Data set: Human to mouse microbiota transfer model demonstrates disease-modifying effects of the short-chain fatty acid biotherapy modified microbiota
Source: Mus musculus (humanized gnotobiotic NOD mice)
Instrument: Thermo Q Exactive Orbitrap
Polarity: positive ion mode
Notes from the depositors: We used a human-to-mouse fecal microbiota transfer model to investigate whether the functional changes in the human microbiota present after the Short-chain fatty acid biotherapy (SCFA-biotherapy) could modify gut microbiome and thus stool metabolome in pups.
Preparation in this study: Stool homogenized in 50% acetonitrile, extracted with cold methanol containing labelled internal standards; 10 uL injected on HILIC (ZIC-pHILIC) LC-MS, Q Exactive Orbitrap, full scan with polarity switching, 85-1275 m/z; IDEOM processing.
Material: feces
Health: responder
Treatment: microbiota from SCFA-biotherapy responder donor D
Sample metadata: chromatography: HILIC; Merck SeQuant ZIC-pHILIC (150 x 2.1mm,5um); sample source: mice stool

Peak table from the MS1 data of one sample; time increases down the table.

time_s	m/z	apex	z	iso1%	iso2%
462	332.183	2.3e6	-	-	-
462	364.223	2.3e6	-	-	-
462	269.066	2.2e6	-	-	-
462	299.173	2.1e6	-	-	-
462	266.067	2.0e6	-	-	-
462	228.160	2.0e6	-	-	-
462	201.096	1.6e6	-	-	-
462	356.134	1.5e6	-	-	-
462	195.066	1.5e6	-	-	-
462	357.179	1.5e6	-	-	-
462	101.060	1.4e6	-	-	-
462	181.086	1.4e6	-	-	-
463	248.092	6.3e6	-	-	-
463	222.077	5.5e6	-	-	-
463	142.098	5.3e6	-	-	-
463	263.103	4.6e6	-	-	-
463	156.066	3.8e6	-	-	-
463	228.070	3.4e6	-	-	-
463	295.079	2.3e6	-	-	-
463	247.129	1.8e6	-	-	-
463	260.259	1.7e6	-	-	-
463	385.213	1.6e6	-	-	-
463	423.179	1.4e6	-	-	-
463	268.082	1.3e6	-	-	-
463	217.071	1.2e6	-	-	-
464	658.198	5.6e6	1	31	-
464	415.129	3.8e6	-	-	-
464	506.280	3.3e6	1	32	-
464	331.150	2.4e6	-	-	-
464	276.108	1.9e6	-	-	-
464	99.044	1.8e6	-	-	-
464	278.114	1.4e6	-	-	-
464	325.104	1.2e6	-	-	-
464	511.329	1.2e6	-	-	-
465	216.124	5.7e6	-	-	-
465	339.107	3.3e6	-	-	-
465	322.128	2.6e6	-	-	-
465	369.178	2.6e6	-	-	-
465	278.102	2.4e6	-	-	-
465	195.114	1.7e6	-	-	-
465	162.076	1.4e6	-	-	-
465	368.146	1.4e6	-	-	-
466	296.113	5.2e6	-	-	-
466	223.108	4.8e6	-	-	-
466	300.143	3.3e6	-	-	-
466	173.081	2.9e6	-	-	-
466	224.113	1.8e6	-	-	-
466	394.198	1.8e6	-	-	-
466	467.288	1.6e6	-	-	-
466	108.045	1.4e6	-	-	-
466	162.055	1.2e6	-	-	-
467	290.102	3.6e6	-	-	-
467	152.071	2.8e6	-	-	-
467	149.071	1.6e6	-	-	-
467	208.061	1.5e6	-	-	-
467	368.134	1.4e6	-	-	-
467	147.077	1.4e6	-	-	-
467	408.312	1.4e6	-	-	-
467	181.098	1.3e6	-	-	-
467	336.108	1.2e6	-	-	-
467	125.071	1.2e6	-	-	-
468	287.055	2.6e6	-	-	-
468	230.158	1.9e6	-	-	-
468	332.170	1.4e6	-	-	-
469	231.134	3.6e6	-	-	-
469	282.146	2.4e6	-	-	-
469	226.130	1.5e6	-	-	-
469	120.045	1.5e6	-	-	-
470	184.097	4.4e6	-	-	-
470	493.141	4.0e6	-	-	-
470	365.143	1.5e6	-	-	-
471	266.102	4.7e6	-	-	-
471	316.190	4.2e6	-	-	-
471	248.150	2.5e6	-	-	-
471	234.088	5.3e6	-	-	-
471	166.087	4.6e6	-	-	-
471	320.125	2.0e6	-	-	-
471	342.119	1.3e6	-	-	-
472	298.128	4.0e6	-	-	-
472	405.166	1.7e6	-	-	-
472	210.088	1.6e6	-	-	-
472	205.098	1.3e6	-	-	-
472	144.983	1.1e6	-	-	-
473	450.161	4.2e6	-	-	-
473	628.187	2.8e6	-	-	-
473	387.188	2.3e6	-	-	-
473	257.134	1.8e6	-	-	-
473	124.029	1.6e6	-	-	-
473	345.112	1.5e6	-	-	-
473	400.160	1.4e6	-	-	-
474	294.133	4.3e6	-	-	-
474	190.087	2.6e6	-	-	-
474	311.124	2.1e6	-	-	-
474	399.188	1.9e6	-	-	-
474	124.048	1.6e6	-	-	-
474	182.049	1.4e6	-	-	-
474	166.050	1.3e6	-	-	-
474	268.155	1.3e6	-	-	-
474	332.133	1.2e6	-	-	-
474	356.134	1.2e6	-	-	-
475	190.144	5.7e6	-	-	-
475	293.064	4.4e6	-	-	-
475	267.097	2.4e6	-	-	-
475	235.060	1.7e6	-	-	-
475	511.253	1.6e6	-	-	-
475	306.118	1.6e6	-	-	-
475	280.140	1.4e6	-	-	-
475	209.103	1.3e6	-	-	-
476	198.088	4.9e6	-	-	-
476	239.102	4.1e6	-	-	-
476	120.056	3.3e6	-	-	-
476	269.163	3.2e6	-	-	-
476	173.093	2.9e6	-	-	-
476	397.113	1.8e6	-	-	-
476	223.145	1.4e6	-	-	-
476	223.061	1.4e6	-	-	-
477	252.087	5.3e6	-	-	-
477	288.144	4.0e6	-	-	-
477	556.156	3.8e6	-	-	-
477	333.157	2.2e6	-	-	-
477	300.107	2.1e6	-	-	-
478	238.144	4.5e6	-	-	-
478	260.092	2.9e6	-	-	-
478	154.098	1.8e6	-	-	-
478	318.155	1.3e6	-	-	-
478	195.077	1.1e6	-	-	-
479	233.102	3.0e6	-	-	-
479	220.108	2.0e6	-	-	-
479	286.128	2.0e6	-	-	-
479	358.150	1.4e6	-	-	-
479	349.140	1.3e6	-	-	-
479	134.081	1.3e6	-	-	-
479	286.106	1.3e6	-	-	-
480	196.065	4.5e6	-	-	-
480	159.077	1.8e6	-	-	-
480	115.050	1.5e6	-	-	-
480	183.077	1.5e6	-	-	-
480	138.055	1.4e6	-	-	-
480	237.087	6.0e6	-	-	-
480	224.059	5.5e6	-	-	-
480	194.118	4.4e6	-	-	-
480	245.102	1.9e6	-	-	-
480	264.099	1.6e6	-	-	-
480	342.119	1.6e6	-	-	-
480	261.097	1.4e6	-	-	-
480	378.118	1.2e6	-	-	-
480	557.158	1.1e6	-	-	-
481	189.087	4.3e6	-	-	-
481	268.104	1.9e6	-	-	-
481	96.044	1.7e6	-	-	-
481	338.123	1.7e6	-	-	-
481	261.145	1.7e6	-	-	-
481	347.159	1.3e6	-	-	-
481	110.060	1.2e6	-	-	-
482	210.077	5.1e6	-	-	-
482	213.107	4.6e6	-	-	-
482	290.172	2.0e6	-	-	-
482	286.177	1.8e6	-	-	-
482	192.052	1.6e6	-	-	-
482	270.109	1.2e6	-	-	-
482	341.134	1.1e6	-	-	-
483	330.101	5.9e6	-	-	-
483	140.071	3.2e6	-	-	-
483	301.086	3.1e6	-	-	-
483	211.119	2.1e6	-	-	-
483	414.140	1.8e6	-	-	-
483	169.076	1.7e6	-	-	-
483	388.160	1.4e6	-	-	-
483	148.097	1.2e6	-	-	-
484	265.117	5.3e6	-	-	-
484	128.050	3.8e6	-	-	-
484	405.106	2.2e6	-	-	-
484	118.065	1.6e6	-	-	-
484	297.109	1.4e6	-	-	-
484	250.072	1.2e6	-	-	-
484	701.493	1.2e6	-	-	-
484	410.194	1.1e6	-	-	-
485	315.154	3.2e6	-	-	-
485	467.253	1.8e6	-	-	-
485	240.143	1.6e6	-	-	-
485	334.129	1.4e6	-	-	-
485	294.119	1.3e6	-	-	-
485	331.199	1.2e6	-	-	-
486	377.171	5.6e6	-	-	-
486	295.165	4.8e6	-	-	-
486	318.097	4.2e6	-	-	-
486	164.107	3.0e6	-	-	-
486	440.143	3.0e6	-	-	-
486	217.071	1.7e6	-	-	-
486	132.045	1.6e6	-	-	-
486	331.103	1.2e6	-	-	-
486	423.201	1.2e6	-	-	-
487	248.103	2.2e6	-	-	-
487	130.087	1.5e6	-	-	-
487	435.179	1.4e6	-	-	-
487	291.135	1.3e6	-	-	-
487	286.311	1.2e6	-	-	-
488	228.135	3.0e6	-	-	-
488	215.051	2.7e6	-	-	-
489	377.146	5.6e6	-	-	-
489	316.153	3.4e6	1	28	-
489	209.093	2.4e6	-	-	-
489	282.109	2.1e6	-	-	-
489	154.061	1.8e6	-	-	-
489	285.124	1.2e6	-	-	-
489	257.086	1.2e6	-	-	-
490	214.071	3.1e6	-	-	-
490	302.137	2.5e6	-	-	-
490	208.109	2.1e6	-	-	-
490	221.094	1.9e6	-	-	-
490	366.178	3.0e6	-	-	-
490	187.072	2.1e6	-	-	-
490	453.199	1.7e6	-	-	-
490	260.078	1.5e6	-	-	-
490	167.082	1.3e6	-	-	-
491	228.107	5.5e6	-	-	-
491	259.075	4.5e6	-	-	-
491	232.155	3.9e6	-	-	-
491	304.166	2.9e6	-	-	-
491	378.171	1.9e6	-	-	-
491	346.178	1.6e6	-	-	-
491	151.095	1.4e6	-	-	-
491	252.098	1.3e6	-	-	-
491	202.087	1.3e6	-	-	-
491	415.219	1.2e6	-	-	-
492	269.149	4.4e6	-	-	-
492	168.066	4.0e6	-	-	-
492	257.102	2.2e6	-	-	-
492	236.128	1.5e6	-	-	-
492	247.109	1.5e6	-	-	-
492	461.230	1.3e6	-	-	-
492	150.055	1.2e6	-	-	-
492	168.102	1.2e6	-	-	-
492	199.080	1.2e6	-	-	-
493	228.098	3.5e6	-	-	-
493	133.032	2.2e6	-	-	-
493	243.107	1.5e6	-	-	-
494	313.119	4.1e6	-	-	-
495	220.098	1.6e6	-	-	-
496	322.177	3.4e6	-	-	-
496	301.176	1.4e6	-	-	-
496	397.170	1.3e6	-	-	-
496	353.203	1.3e6	-	-	-
496	217.108	1.2e6	-	-	-
496	414.202	1.2e6	-	-	-
497	115.087	6.2e6	-	-	-
497	290.137	2.9e6	-	-	-
497	578.330	1.5e6	-	-	-
497	367.186	1.5e6	-	-	-
497	258.080	1.5e6	-	-	-
497	359.194	1.3e6	-	-	-
498	241.118	6.0e6	-	-	-
498	252.109	5.2e6	-	-	-
498	224.140	4.4e6	-	-	-
498	287.070	3.3e6	-	-	-
498	246.113	2.0e6	-	-	-
498	361.285	1.3e6	-	-	-
498	280.130	1.2e6	-	-	-
499	234.134	4.8e6	-	-	-
499	351.155	2.0e6	-	-	-
499	263.139	1.9e6	-	-	-
499	421.246	1.4e6	-	-	-
499	368.183	1.3e6	-	-	-
499	466.193	1.3e6	-	-	-
500	182.118	1.9e6	-	-	-
500	463.124	1.7e6	-	-	-
500	151.062	1.6e6	-	-	-
500	403.184	1.2e6	-	-	-
500	219.124	1.1e6	-	-	-
501	282.133	4.0e6	-	-	-
501	254.114	2.4e6	-	-	-
501	163.097	1.5e6	-	-	-
502	181.108	5.7e6	-	-	-
502	145.086	5.4e6	-	-	-
502	352.199	5.3e6	-	-	-
502	217.119	3.6e6	-	-	-
502	343.163	3.3e6	-	-	-
502	200.104	2.7e6	-	-	-
502	283.105	1.6e6	-	-	-
502	330.155	1.4e6	-	-	-
502	151.039	1.2e6	-	-	-
503	203.090	5.3e6	-	-	-
503	354.215	1.8e6	-	-	-
503	408.213	1.5e6	-	-	-
503	264.145	1.4e6	-	-	-
503	291.156	1.2e6	-	-	-
504	246.134	6.0e6	-	-	-
504	311.103	4.3e6	-	-	-
504	276.145	2.6e6	-	-	-
504	218.093	2.0e6	-	-	-
504	187.061	1.5e6	-	-	-
504	189.076	1.4e6	-	-	-
504	313.154	1.4e6	-	-	-
504	229.069	1.2e6	-	-	-
505	380.193	1.4e6	-	-	-
505	373.233	1.4e6	-	-	-
505	204.066	1.4e6	-	-	-
505	598.177	1.3e6	-	-	-
506	287.161	2.4e6	-	-	-
506	328.154	1.3e6	-	-	-
506	189.096	1.2e6	-	-	-
507	226.083	3.6e6	-	-	-
507	178.107	3.0e6	-	-	-
507	264.087	1.9e6	-	-	-
508	401.116	3.2e6	1	24	-
508	169.061	2.7e6	-	-	-
508	319.150	2.1e6	-	-	-
509	152.035	2.9e6	-	-	-
509	252.098	1.4e6	-	-	-
509	292.117	3.0e6	-	-	-
509	441.187	1.4e6	-	-	-
509	367.150	1.2e6	-	-	-
509	274.141	1.2e6	-	-	-
510	243.087	6.2e6	-	-	-
510	260.161	5.7e6	-	-	-
510	283.089	2.6e6	2	44	-
510	238.082	1.5e6	-	-	-
510	157.086	1.3e6	-	-	-
511	328.138	3.4e6	-	-	-
511	342.170	1.6e6	-	-	-
511	209.129	1.5e6	-	-	-
512	194.082	5.9e6	-	-	-
512	268.129	2.6e6	-	-	-
512	166.050	2.1e6	-	-	-
512	565.167	1.8e6	-	-	-
512	256.065	1.4e6	-	-	-
512	255.097	1.3e6	-	-	-
512	309.108	1.3e6	-	-	-
512	380.182	1.2e6	-	-	-
512	274.092	1.2e6	-	-	-
513	341.134	1.6e6	-	-	-
514	289.118	2.6e6	-	-	-
514	304.097	2.1e6	-	-	-
514	320.132	2.0e6	-	-	-
514	470.216	1.1e6	-	-	-
514	181.087	1.1e6	-	-	-
515	250.094	3.4e6	-	-	-
515	232.108	1.9e6	-	-	-
515	396.177	1.4e6	-	-	-
516	308.161	1.6e6	-	-	-
516	353.135	1.5e6	-	-	-
516	280.140	1.1e6	-	-	-
517	324.158	4.3e6	-	-	-
517	278.124	2.6e6	-	-	-
517	373.174	2.3e6	-	-	-
517	235.102	1.6e6	-	-	-
517	205.098	1.6e6	-	-	-
517	201.124	1.3e6	-	-	-
518	246.145	4.2e6	-	-	-
518	117.074	4.1e6	-	-	-
519	321.145	2.0e6	-	-	-
519	346.224	1.8e6	-	-	-
519	143.082	1.6e6	-	-	-
519	167.057	1.4e6	-	-	-
519	315.136	1.4e6	-	-	-
519	362.179	1.3e6	-	-	-
519	315.170	1.2e6	-	-	-
519	334.150	1.2e6	-	-	-
519	257.086	1.2e6	-	-	-
519	335.124	1.4e6	-	-	-
519	267.041	1.3e6	-	-	-
519	465.190	1.2e6	-	-	-
520	170.092	5.0e6	-	-	-
520	145.061	1.2e6	-	-	-
521	180.075	2.3e6	-	-	-
521	338.184	2.3e6	-	-	-
521	266.187	1.2e6	-	-	-
522	220.082	5.3e6	-	-	-
522	164.092	3.4e6	-	-	-
522	216.098	2.0e6	-	-	-
522	317.135	1.6e6	-	-	-
522	218.049	1.4e6	-	-	-
522	134.027	1.2e6	-	-	-
523	211.108	2.7e6	-	-	-
523	184.061	2.7e6	-	-	-
523	352.161	1.6e6	-	-	-
523	202.072	1.4e6	-	-	-
524	289.093	2.7e6	-	-	-
524	196.108	2.1e6	-	-	-
524	115.087	1.5e6	-	-	-
524	367.107	1.2e6	-	-	-
525	268.105	5.8e6	-	-	-
525	324.129	3.2e6	-	-	-
525	197.065	2.1e6	-	-	-
525	168.102	1.6e6	-	-	-
525	283.106	1.3e6	-	-	-
525	251.139	1.2e6	-	-	-
526	202.108	6.0e6	-	-	-
526	197.129	2.2e6	-	-	-
526	243.117	2.0e6	-	-	-
526	300.107	1.9e6	-	-	-
527	448.216	1.5e6	-	-	-
527	327.170	1.3e6	-	-	-
527	308.122	1.1e6	-	-	-
528	280.129	3.5e6	-	-	-
528	302.122	3.0e6	-	-	-
528	435.236	2.3e6	-	-	-
528	268.093	1.4e6	-	-	-
528	225.076	1.2e6	-	-	-
529	225.124	6.4e6	-	-	-
